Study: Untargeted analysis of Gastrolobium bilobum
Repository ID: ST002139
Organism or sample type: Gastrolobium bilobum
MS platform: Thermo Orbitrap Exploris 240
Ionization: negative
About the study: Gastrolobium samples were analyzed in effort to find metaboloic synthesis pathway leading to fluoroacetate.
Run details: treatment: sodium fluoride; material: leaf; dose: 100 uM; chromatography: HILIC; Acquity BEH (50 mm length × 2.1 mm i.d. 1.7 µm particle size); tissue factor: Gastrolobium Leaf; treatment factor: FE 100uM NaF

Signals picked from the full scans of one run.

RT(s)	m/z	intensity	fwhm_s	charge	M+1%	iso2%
3	202.063	6.7e4	1	-	-	-
8	120.032	1.2e5	9	-	-	-
8	320.997	5.8e4	1	-	-	-
8	197.808	1.4e5	1	-	-	-
8	199.805	6.9e4	1	-	-	-
9	197.963	3.0e5	9	-	-	-
9	325.862	1.1e5	1	-	-	-
9	226.979	7.7e4	1	-	-	-
9	207.837	1.4e5	1	-	-	-
9	205.840	1.3e5	1	-	-	-
9	248.887	7.5e4	2	-	-	-
9	275.880	6.1e4	1	-	-	-
9	340.837	5.9e4	1	-	-	-
9	129.936	4.4e5	1	-	-	-
9	258.916	3.3e5	1	-	-	-
9	189.932	1.7e5	3	-	-	-
9	326.903	1.1e5	1	-	-	-
9	98.949	1.1e5	1	-	-	-
9	130.937	5.1e4	1	-	-	-
9	248.960	1.8e5	1	-	-	-
9	180.973	1.7e5	1	-	-	-
9	385.873	1.1e5	1	-	-	-
9	264.934	1.0e5	1	-	-	-
9	101.941	7.9e4	2	-	-	-
9	147.947	7.8e4	1	-	-	-
9	593.123	5.6e4	1	-	-	-
9	58.606	5.6e4	1	-	-	-
9	65.265	5.5e4	1	-	-	-
9	348.859	5.1e4	2	-	-	-
9	586.374	4.9e5	1	-	-	-
9	335.891	3.4e5	1	-	-	-
9	619.372	2.2e5	1	1	40	14
9	543.442	2.2e5	1	1	34	-
9	285.909	2.0e5	3	-	-	-
9	223.909	1.5e5	2	-	-	-
9	218.963	1.5e5	1	-	-	-
9	172.958	1.4e5	1	-	-	-
9	601.362	1.1e5	1	-	-	-
9	174.926	1.1e5	1	1	21	-
9	681.297	7.9e4	1	-	-	-
9	171.932	6.4e4	2	-	-	-
9	168.989	6.4e4	3	-	-	-
9	281.950	6.1e4	2	-	-	-
9	144.992	5.9e4	3	-	-	-
9	225.897	5.7e4	1	-	-	-
9	445.085	5.5e4	1	-	-	-
9	147.927	5.3e4	1	-	-	-
9	383.881	5.1e4	1	-	-	-
9	307.896	5.1e4	1	-	-	-
9	129.976	5.9e5	1	-	-	-
9	489.396	2.6e5	1	1	26	-
9	553.289	2.4e5	1	1	36	-
9	545.299	2.1e5	1	1	46	-
9	339.233	1.9e5	1	-	-	-
9	177.903	1.4e5	2	-	-	-
9	461.116	1.2e5	1	1	41	-
9	331.932	9.1e4	2	-	-	-
9	367.906	7.9e4	1	-	-	-
9	165.041	6.6e4	1	-	-	-
9	145.931	6.3e4	3	-	-	-
9	145.051	6.2e4	2	-	-	-
9	313.079	6.0e4	1	-	-	-
9	145.950	5.3e4	1	-	-	-
9	220.147	2.9e5	1	-	-	-
9	171.947	2.1e5	2	-	-	-
9	115.921	1.4e5	3	-	-	-
9	142.929	1.4e5	3	-	-	-
9	602.368	1.4e5	1	-	-	-
9	241.049	1.0e5	1	-	-	-
9	195.906	9.8e4	2	-	-	-
9	236.953	8.0e4	1	-	-	-
9	102.932	7.5e4	3	-	-	-
9	599.382	7.3e4	1	-	-	-
9	547.314	7.2e4	1	-	-	-
9	145.942	5.6e4	3	-	-	-
9	353.215	5.1e4	1	-	-	-
10	194.906	6.1e5	2	-	-	-
10	273.891	2.1e5	1	-	-	-
10	191.056	1.5e5	1	-	-	-
10	233.937	1.4e5	3	-	-	-
10	98.939	1.3e5	3	-	-	-
10	68.996	1.2e5	6	-	-	-
10	165.019	1.0e5	2	-	-	-
10	630.387	9.5e4	1	-	-	-
10	523.279	8.6e4	1	1	40	-
10	146.922	8.2e4	2	-	-	-
10	88.004	7.6e4	2	-	-	-
10	231.916	7.4e4	1	-	-	-
10	157.931	6.6e4	2	-	-	-
10	185.947	6.6e4	1	-	-	-
10	511.328	6.4e4	1	-	-	-
10	417.272	6.3e4	1	-	-	-
10	306.110	5.9e4	1	-	-	-
10	313.097	5.6e4	1	-	-	-
10	186.934	5.6e4	4	-	-	-
10	525.293	5.5e4	1	-	-	-
10	363.200	5.1e4	1	-	-	-
10	583.386	6.1e5	1	1	36	10
10	489.278	6.1e5	1	1	31	27
10	299.919	4.5e5	1	-	-	-
10	101.934	3.0e5	3	-	-	-
10	495.369	2.1e5	1	1	33	-
10	63.993	1.4e5	0	-	-	-
10	277.908	1.4e5	1	-	-	-
10	148.054	1.2e5	1	-	-	-
10	540.272	1.1e5	1	-	-	-
10	63.044	1.0e5	1	-	-	-
10	264.161	9.9e4	1	-	-	-
10	87.009	9.0e4	2	-	-	-
10	62.985	8.7e4	2	-	-	-
10	219.950	8.2e4	1	-	-	-
10	148.050	8.0e4	1	-	-	-
10	395.190	7.0e4	1	-	-	-
10	521.355	6.9e4	1	-	-	-
10	315.893	6.7e4	1	-	-	-
10	227.060	6.2e4	1	-	-	-
10	635.368	6.2e4	1	-	-	-
10	195.139	2.7e5	1	-	-	-
10	412.192	2.5e5	1	1	38	-
10	395.244	1.8e5	1	1	21	-
10	346.177	1.6e5	1	-	-	-
10	399.322	1.5e5	1	-	-	-
10	265.148	1.5e5	1	-	-	-
10	346.120	1.2e5	1	-	-	-
10	564.344	1.2e5	1	1	38	-
10	384.163	1.2e5	1	-	-	-
10	338.161	1.1e5	1	-	-	-
10	556.458	9.8e4	1	-	-	-
10	259.030	9.7e4	1	-	-	-
10	432.333	8.3e4	1	-	-	-
10	340.167	8.0e4	1	-	-	-
10	263.165	7.7e4	1	-	-	-
10	353.202	7.7e4	1	-	-	-
10	225.150	7.6e4	1	-	-	-
10	191.020	7.1e4	3	-	-	-
10	285.117	6.7e4	1	-	-	-
10	199.007	6.3e4	2	-	-	-
10	158.975	5.8e4	2	-	-	-
10	311.169	5.3e5	1	1	22	-
10	325.184	3.8e5	1	1	16	-
10	80.975	3.4e5	1	-	-	-
10	291.135	2.5e5	1	-	-	-
10	580.339	2.2e5	1	1	45	-
10	277.184	1.7e5	1	-	-	-
10	477.254	1.6e5	1	-	-	-
10	283.264	1.6e5	1	-	-	-
10	528.088	1.6e5	1	1	23	100
10	291.200	1.5e5	1	-	-	-
10	503.067	1.5e5	1	-	-	-
10	63.993	1.4e5	1	-	-	-
10	596.335	1.4e5	1	-	-	-
10	372.304	1.4e5	1	-	-	-
10	82.972	1.4e5	1	-	-	-
10	379.195	1.3e5	1	-	-	-
10	171.066	1.3e5	2	-	-	-
10	60.780	1.3e5	1	-	-	-
10	501.069	1.3e5	1	-	-	-
10	294.135	1.2e5	1	-	-	-
10	339.200	1.1e5	1	-	-	-
10	80.917	1.1e5	1	-	-	-
10	78.919	1.1e5	1	-	-	-
10	393.197	1.0e5	1	-	-	-
10	305.216	9.4e4	1	-	-	-
10	537.294	9.0e4	1	-	-	-
10	117.929	8.1e4	2	-	-	-
10	146.923	7.8e4	2	-	-	-
10	371.259	6.2e4	1	-	-	-
10	561.295	6.1e4	1	-	-	-
10	329.119	5.7e4	1	-	-	-
10	540.983	5.6e4	1	-	-	-
10	351.868	5.4e4	1	-	-	-
10	536.987	6.0e5	1	1	25	62
10	403.307	3.8e5	1	-	-	-
10	145.924	3.2e5	4	-	-	-
10	534.990	2.8e5	1	1	20	-
10	410.291	2.7e5	1	-	-	-
10	297.153	2.7e5	1	1	21	-
10	564.006	2.6e5	1	-	-	-
10	393.278	2.2e5	1	-	-	-
10	383.191	2.0e5	1	-	-	-
10	216.088	1.8e5	1	-	-	-
10	194.082	1.6e5	1	-	-	-
10	440.224	1.6e5	1	-	-	-
10	355.159	1.5e5	1	-	-	-
10	386.283	1.3e5	1	-	-	-
10	303.160	1.1e5	1	-	-	-
10	317.212	1.0e5	1	-	-	-
10	211.134	1.0e5	1	-	-	-
10	446.222	9.4e4	1	-	-	-
10	437.257	9.4e4	1	-	-	-
10	377.198	9.4e4	1	-	-	-
10	419.203	8.3e4	1	-	-	-
10	295.228	6.5e4	1	-	-	-
10	402.260	6.0e4	1	-	-	-
10	461.323	5.4e4	1	-	-	-
10	397.307	6.3e5	1	1	18	-
10	443.313	5.7e5	1	1	25	-
10	398.328	4.5e5	1	-	-	-
10	395.291	3.2e5	1	1	28	-
10	277.144	2.1e5	1	-	-	-
10	355.176	2.0e5	1	-	-	-
10	457.264	1.7e5	1	-	-	-
10	298.120	1.5e5	1	-	-	-
10	280.119	1.5e5	1	-	-	-
10	297.244	1.5e5	1	-	-	-
10	562.008	1.5e5	1	1	22	-
10	400.262	1.4e5	1	-	-	-
10	685.260	1.3e5	1	-	-	-
10	566.004	1.2e5	1	-	-	-
10	683.262	1.1e5	1	1	35	-
10	396.312	1.1e5	1	-	-	-
10	239.903	1.1e5	3	-	-	-
10	327.163	9.4e4	1	-	-	-
10	445.329	9.3e4	1	-	-	-
10	337.214	8.6e4	1	-	-	-
10	341.233	7.7e4	1	-	-	-
10	271.083	7.7e4	1	-	-	-
10	261.098	7.4e4	1	-	-	-
10	395.208	6.9e4	1	-	-	-
10	395.276	6.4e4	1	-	-	-
10	466.365	6.1e4	1	-	-	-
10	191.108	5.7e4	1	-	-	-
11	430.318	6.4e5	2	-	-	-
11	239.092	3.0e5	1	-	-	-
11	433.284	3.0e5	1	-	-	-
11	117.019	2.7e5	3	-	-	-
11	325.166	2.2e5	1	-	-	-
11	413.301	2.0e5	1	1	29	-
11	435.281	1.4e5	1	-	-	-
11	211.098	1.3e5	1	-	-	-
11	364.286	8.7e4	1	-	-	-
11	177.092	8.5e4	1	-	-	-
11	411.348	8.0e4	1	-	-	-
11	187.098	7.4e4	3	-	-	-
11	280.155	7.3e4	1	-	-	-
11	422.286	7.1e4	2	-	-	-
11	441.297	6.5e4	1	-	-	-
11	168.030	5.4e4	1	-	-	-
11	460.303	5.5e5	1	1	31	-
11	427.281	3.5e5	1	1	20	-
11	353.161	2.1e5	1	1	24	-
11	420.289	2.1e5	2	-	-	-
11	152.035	1.5e5	1	-	-	-
11	241.145	1.2e5	3	-	-	-
11	347.244	1.1e5	1	-	-	-
11	376.263	1.1e5	1	-	-	-
11	439.306	1.1e5	1	-	-	-
11	458.288	1.0e5	1	-	-	-
11	415.282	9.8e4	1	-	-	-
11	457.292	9.3e4	1	-	-	-
11	259.955	8.8e4	1	-	-	-
11	341.161	5.9e4	2	-	-	-
11	335.052	5.8e4	1	-	-	-
11	231.947	5.3e4	3	-	-	-
11	418.273	4.3e5	1	1	38	25
11	293.151	2.7e5	1	1	18	-
11	403.281	2.3e5	1	-	-	-
11	384.215	2.2e5	1	1	26	-
11	432.272	1.4e5	1	-	-	-
11	385.235	1.3e5	1	-	-	-
11	281.140	1.2e5	1	-	-	-
11	395.176	1.2e5	1	-	-	-
11	309.207	1.1e5	2	-	-	-
11	459.203	8.8e4	1	1	36	-
11	230.028	8.8e4	1	-	-	-
11	307.192	8.5e4	1	-	-	-
11	356.147	7.3e4	1	-	-	-
11	387.287	6.7e4	1	-	-	-
11	387.251	6.6e4	1	-	-	-
11	165.031	5.9e4	1	-	-	-
11	307.155	5.6e4	1	-	-	-
11	234.026	5.1e4	1	-	-	-
11	399.184	5.1e4	1	-	-	-
11	138.020	4.9e5	1	-	-	-
11	473.283	4.6e5	1	1	46	-
11	431.171	3.5e5	0	-	-	-
11	501.269	3.0e5	1	1	25	-
11	311.150	2.9e5	1	1	23	-
11	421.141	2.8e5	1	-	-	-
11	385.296	2.5e5	1	-	-	-
11	295.155	2.0e5	1	-	-	-
11	220.098	1.3e5	1	-	-	-
11	518.259	1.0e5	1	-	-	-
11	400.270	1.0e5	1	-	-	-
11	423.138	9.4e4	1	-	-	-
11	455.264	8.3e4	1	-	-	-
11	311.187	7.8e4	2	-	-	-
11	335.223	7.4e4	1	-	-	-
11	249.150	7.3e4	1	-	-	-
11	371.153	6.8e4	1	-	-	-
11	323.223	6.1e4	1	-	-	-
11	491.240	6.0e4	1	-	-	-
11	191.932	5.4e4	1	-	-	-
11	255.124	5.3e4	1	-	-	-
11	184.984	5.2e4	4	-	-	-
11	257.913	5.1e4	2	-	-	-
11	311.223	3.1e5	1	1	28	-
11	271.228	2.0e5	1	1	23	-
11	325.202	1.5e5	1	-	-	-
11	394.220	1.4e5	1	-	-	-
11	417.261	1.3e5	1	-	-	-
11	376.188	1.3e5	1	-	-	-
11	401.230	1.2e5	1	-	-	-
11	443.276	1.2e5	1	1	25	-
11	283.192	1.2e5	1	-	-	-
11	321.139	1.1e5	1	-	-	-
11	377.230	1.0e5	1	-	-	-
11	444.297	9.1e4	1	-	-	-
11	327.181	9.0e4	1	-	-	-
11	384.276	8.7e4	1	-	-	-
11	197.020	8.0e4	1	-	-	-
11	313.165	8.0e4	2	-	-	-
11	349.867	7.6e4	2	-	-	-
11	165.979	7.4e4	1	-	-	-
11	297.207	7.2e4	1	-	-	-
11	297.171	6.8e4	2	-	-	-
11	442.281	6.2e4	1	-	-	-
11	426.286	5.6e4	1	-	-	-
11	430.227	5.2e5	1	1	30	-
11	240.161	3.9e5	1	1	16	-
11	121.030	2.6e5	1	-	-	-
11	403.208	2.4e5	1	1	28	35
11	309.171	2.4e5	1	-	-	-
11	449.279	1.6e5	1	-	-	-
11	401.266	1.1e5	1	-	-	-
11	169.051	1.1e5	1	-	-	-
11	180.900	1.0e5	1	-	-	-
11	422.304	9.4e4	1	-	-	-
11	281.176	7.7e4	1	-	-	-
11	391.201	7.6e4	1	-	-	-
11	492.293	7.3e4	1	-	-	-
11	102.957	7.0e4	2	-	-	-
11	210.077	5.4e4	2	-	-	-
11	337.173	5.4e5	1	-	-	-
11	433.328	4.8e5	1	1	23	-
11	476.298	4.8e5	1	1	22	6
11	320.183	4.1e5	1	1	17	-
11	274.177	4.0e5	1	-	-	-
11	416.338	3.9e5	1	1	25	-
11	418.220	2.9e5	1	1	23	-
11	449.324	2.8e5	1	1	29	-
11	432.333	2.8e5	1	-	-	-
11	299.150	2.6e5	1	-	-	-
11	200.104	2.2e5	1	-	-	-
11	209.155	1.9e5	1	-	-	-
11	267.066	1.3e5	1	-	-	-
11	406.309	1.3e5	1	-	-	-
11	499.172	1.3e5	1	-	-	-
11	434.215	1.0e5	1	-	-	-
11	255.160	9.6e4	1	-	-	-
11	154.999	9.1e4	1	-	-	-
11	199.061	8.7e4	1	-	-	-
11	451.275	7.1e4	1	-	-	-
11	316.140	6.3e4	1	-	-	-
11	285.134	5.7e4	2	-	-	-
11	283.155	5.5e4	2	-	-	-
12	219.099	6.1e5	1	-	-	-
12	463.303	4.8e5	1	1	20	-
12	165.056	4.0e5	1	-	-	-
12	446.313	3.5e5	1	-	-	-
12	99.020	2.6e5	1	-	-	-
12	310.154	1.7e5	1	-	-	-
12	436.284	1.3e5	1	1	33	38
12	287.044	9.8e4	1	-	-	-
12	241.039	9.4e4	1	-	-	-
12	176.035	8.1e4	1	-	-	-
12	203.104	6.6e4	1	-	-	-
12	247.119	5.8e4	1	-	-	-
12	407.169	5.7e4	1	-	-	-
12	119.947	5.4e4	1	-	-	-
12	259.119	5.2e4	1	-	-	-
12	329.153	5.2e4	1	-	-	-
12	356.172	1.3e5	1	-	-	-
12	233.103	9.1e4	1	-	-	-
12	287.086	5.8e4	1	-	-	-
12	466.172	1.6e5	1	-	-	-
12	167.837	1.2e5	2	-	-	-
12	483.162	1.2e5	1	-	-	-
12	344.979	9.4e4	6	-	-	-
12	229.181	8.2e4	1	-	-	-
12	313.202	5.4e5	2	1	18	-
12	186.920	4.0e5	3	-	-	-
12	453.259	2.3e5	1	-	-	-
12	407.253	1.2e5	1	1	23	-
12	439.190	1.1e5	1	-	-	-
12	304.169	8.9e4	1	-	-	-
12	477.282	8.5e4	1	-	-	-
12	195.066	8.0e4	1	-	-	-
12	321.210	7.8e4	1	-	-	-
12	331.188	4.1e5	1	1	15	-
12	500.092	2.6e5	1	1	20	91
12	475.071	1.5e5	1	1	28	-
12	303.156	1.2e5	1	-	-	-
12	333.167	1.2e5	1	-	-	-
12	320.146	1.1e5	1	-	-	-
12	473.074	1.0e5	1	-	-	-
12	383.242	1.0e5	1	-	-	-
12	259.155	8.2e4	1	-	-	-
12	236.068	7.2e4	1	-	-	-
12	215.165	6.1e4	3	-	-	-
